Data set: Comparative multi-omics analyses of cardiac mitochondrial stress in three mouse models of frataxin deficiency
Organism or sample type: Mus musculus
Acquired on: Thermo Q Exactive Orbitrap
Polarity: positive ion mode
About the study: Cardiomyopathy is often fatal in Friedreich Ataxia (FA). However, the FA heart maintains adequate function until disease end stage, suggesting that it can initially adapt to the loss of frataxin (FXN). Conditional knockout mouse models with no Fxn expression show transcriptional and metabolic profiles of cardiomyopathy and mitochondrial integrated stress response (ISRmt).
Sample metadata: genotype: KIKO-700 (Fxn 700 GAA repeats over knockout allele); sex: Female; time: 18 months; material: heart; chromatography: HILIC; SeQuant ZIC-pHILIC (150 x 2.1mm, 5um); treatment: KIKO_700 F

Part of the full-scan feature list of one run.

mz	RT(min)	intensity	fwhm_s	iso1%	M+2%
489.115	11.66	5.1e6	12	15	3
231.098	11.66	2.5e6	15	10	-
162.076	11.66	1.4e6	13	6	-
511.097	11.66	8.5e5	14	15	-
156.077	11.68	2.3e6	19	-	-
104.071	11.68	9.5e5	168	-	-
293.084	11.72	5.5e5	20	10	-
134.045	11.75	2.1e7	13	4	1
88.039	11.75	1.6e6	11	3	-
116.034	11.75	1.3e6	10	4	-
157.061	11.75	4.9e5	11	7	-
178.009	11.77	7.5e5	15	5	-
276.119	11.77	4.3e5	11	12	-
305.029	11.79	5.5e5	11	9	-
137.071	11.83	1.5e6	44	8	-
249.064	11.83	8.2e5	20	9	-
234.077	11.85	4.5e5	28	-	-
233.150	11.89	1.1e6	8	10	-
206.152	11.94	1.4e6	23	23	-
310.114	11.94	6.2e5	13	11	-
384.115	11.98	4.5e6	10	14	2
173.021	12.00	1.6e7	6	4	1
202.071	12.00	4.5e5	10	8	-
142.027	12.04	6.3e6	14	2	1
345.035	12.04	3.2e6	10	7	2
140.011	12.04	2.8e6	11	2	1
98.984	12.04	1.5e6	11	-	-
314.040	12.04	1.4e6	11	5	2
190.048	12.04	1.3e6	13	3	-
242.079	12.04	6.2e5	10	8	-
367.017	12.04	6.2e5	13	8	-
214.048	12.04	4.9e5	11	-	-
195.003	12.06	2.4e6	13	3	1
283.046	12.06	4.4e5	9	-	-
560.080	12.10	1.4e6	13	17	-
353.062	12.19	5.1e5	13	6	-
212.043	12.23	1.9e7	14	4	-
423.079	12.23	1.2e6	10	8	-
132.077	12.27	8.2e7	5	4	-
126.022	12.27	6.9e7	5	-	-
162.112	12.27	5.4e7	5	8	-
114.066	12.27	5.2e7	5	5	-
204.123	12.27	2.2e7	5	-	-
147.076	12.27	2.0e7	5	5	-
229.154	12.27	1.3e7	5	-	-
122.081	12.27	1.2e7	79	-	-
160.133	12.27	1.0e7	5	-	-
148.060	12.27	9.6e6	5	5	3
227.125	12.27	7.2e6	6	-	-
130.050	12.27	6.4e6	5	5	-
348.070	12.27	5.5e6	5	-	-
268.104	12.27	4.7e6	5	9	-
118.086	12.27	4.5e6	27	5	2
137.046	12.27	3.2e6	5	-	-
144.102	12.27	1.9e6	5	-	-
140.002	12.27	1.9e6	5	-	-
104.107	12.27	1.2e6	5	-	-
136.048	12.27	1.1e6	5	-	-
146.118	12.27	1.0e6	5	-	-
258.110	12.27	8.5e5	5	-	-
133.074	12.27	7.3e5	5	-	-
154.059	12.27	6.3e5	5	-	-
115.063	12.27	5.7e5	5	-	-
176.103	12.27	5.1e5	5	-	-
241.154	12.27	5.1e5	5	-	-
166.086	12.27	4.5e5	5	-	-
234.025	12.29	5.5e5	14	5	-
257.090	12.32	1.3e6	25	8	-
305.047	12.32	6.9e5	14	8	-
428.037	12.34	1.4e6	20	10	3
245.042	12.36	6.0e5	15	8	-
241.049	12.38	1.1e6	14	6	4
608.090	12.42	7.9e5	14	19	6
147.077	12.47	1.8e6	21	-	-
447.068	12.49	1.1e6	13	12	4
242.642	12.51	5.4e5	15	22	-
349.055	12.53	8.7e6	13	10	2
204.087	12.53	3.0e6	9	8	1
186.076	12.53	8.7e5	9	9	-
371.037	12.53	8.6e5	11	10	-
138.055	12.53	5.8e5	10	7	-
137.046	12.55	3.8e6	14	5	-
324.059	12.55	5.4e5	21	8	-
83.060	12.57	2.5e6	43	-	-
205.119	12.57	1.2e6	14	9	-
148.061	12.57	1.1e6	31	-	-
136.062	12.61	2.5e6	21	-	-
416.861	12.67	5.7e5	16	7	-
438.843	12.74	4.4e5	19	-	-
291.130	12.80	5.2e5	13	13	-
136.062	12.82	2.3e6	6	-	-
132.077	12.91	3.7e6	18	-	-
122.081	12.91	3.2e6	37	-	-
136.062	12.91	2.4e6	12	-	-
123.055	13.09	2.9e6	18	-	-
147.077	13.13	8.5e5	5	-	-
203.151	13.24	1.5e6	23	8	-
123.055	13.28	3.0e6	12	-	-
136.062	13.28	2.1e6	13	-	-
386.048	13.30	6.8e5	16	9	-
